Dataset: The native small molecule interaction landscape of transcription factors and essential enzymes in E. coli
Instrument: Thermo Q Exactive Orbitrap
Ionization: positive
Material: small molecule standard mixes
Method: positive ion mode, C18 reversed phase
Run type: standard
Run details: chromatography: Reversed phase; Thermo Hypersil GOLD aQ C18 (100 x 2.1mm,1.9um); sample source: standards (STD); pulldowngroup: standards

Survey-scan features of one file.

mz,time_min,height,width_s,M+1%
188.071,2.86,5.7e4,8,-
303.063,2.86,5.4e4,4,-
564.359,2.86,4.2e4,4,-
371.121,2.86,4.2e4,4,-
156.081,2.86,4.1e4,4,-
254.844,2.86,4.0e4,9,-
256.107,2.86,3.8e4,5,-
337.049,2.86,3.8e4,4,-
291.043,2.86,3.4e4,4,-
154.065,2.86,3.4e4,5,-
322.116,2.86,3.2e4,5,-
506.598,2.86,3.2e4,12,-
170.990,2.86,3.1e4,5,-
164.967,2.86,2.7e4,7,-
291.897,2.86,2.7e4,4,-
223.096,2.86,2.7e4,15,-
251.975,2.86,2.5e4,12,-
278.888,2.86,2.4e4,32,-
301.165,2.86,2.1e4,7,-
168.917,2.86,2.0e4,21,-
217.020,2.86,1.7e4,15,-
232.121,2.87,2.1e5,7,-
183.068,2.87,1.6e5,5,-
247.107,2.87,1.5e5,7,-
160.076,2.87,1.4e5,7,-
301.103,2.87,1.2e5,5,-
302.207,2.87,9.2e4,4,-
201.079,2.87,8.7e4,5,-
463.234,2.87,7.5e4,4,-
246.862,2.87,6.9e4,6,-
182.097,2.87,5.9e4,81,-
167.073,2.87,5.8e4,6,-
271.105,2.87,5.4e4,6,-
660.309,2.87,5.4e4,20,-
592.112,2.87,5.1e4,4,-
276.910,2.87,5.0e4,8,-
230.106,2.87,4.9e4,8,-
199.021,2.87,4.9e4,6,-
325.134,2.87,4.3e4,4,-
291.181,2.87,4.3e4,7,-
592.317,2.87,4.2e4,3,-
248.116,2.87,4.1e4,8,-
478.984,2.87,3.2e4,6,-
306.217,2.87,3.2e4,7,-
260.918,2.87,3.1e4,19,-
155.070,2.87,2.9e4,88,-
278.928,2.87,1.8e4,62,-
328.239,2.89,1.5e5,95,-
190.086,2.89,6.2e4,7,-
290.926,2.89,6.1e4,9,-
252.958,2.89,4.0e4,43,-
350.353,2.89,2.7e4,33,-
209.058,2.89,2.6e4,25,-
298.910,2.89,2.2e4,29,-
174.962,2.89,2.1e4,4,-
151.035,2.89,2.1e4,13,-
271.026,2.89,1.9e4,8,-
236.456,2.89,1.7e4,9,-
189.078,2.89,1.4e4,6,-
237.185,2.89,1.3e4,39,-
227.093,2.91,7.4e4,4,-
226.159,2.91,1.7e4,21,-
345.299,2.91,1.6e4,73,-
221.154,2.91,1.3e4,6,-
203.939,2.91,1.2e4,13,-
256.170,2.92,1.7e5,4,22
319.082,2.92,1.5e5,21,22
261.124,2.92,6.1e4,4,-
469.154,2.92,2.4e4,6,-
282.950,2.92,2.0e4,23,-
240.988,2.92,1.9e4,33,-
220.884,2.92,1.7e4,34,-
454.860,2.92,1.3e4,15,-
449.219,2.94,7.1e4,5,27
295.929,2.94,4.3e4,167,-
343.968,2.94,3.4e4,5,-
262.054,2.94,2.2e4,5,-
259.027,2.94,1.7e4,15,-
259.116,2.94,1.6e4,4,-
241.107,2.94,1.4e4,5,-
245.011,2.94,1.3e4,6,-
216.048,2.96,7.9e4,7,-
475.326,2.96,6.0e4,5,-
299.111,2.96,2.8e4,4,-
218.081,2.96,2.8e4,4,-
277.129,2.96,2.4e4,4,-
227.175,2.96,1.8e4,6,-
194.962,2.96,1.6e4,29,-
285.243,2.96,1.1e4,10,-
257.248,2.96,1.1e4,16,-
207.032,2.98,1.2e5,4,-
305.066,2.98,3.4e4,33,-
249.076,2.98,3.1e4,12,-
195.081,2.98,2.2e4,4,-
205.065,2.98,1.9e4,4,-
220.040,2.98,1.8e4,5,-
190.795,2.98,1.7e4,6,-
200.952,2.98,1.5e4,21,-
209.096,2.98,1.3e4,9,-
507.101,2.98,1.3e4,12,-
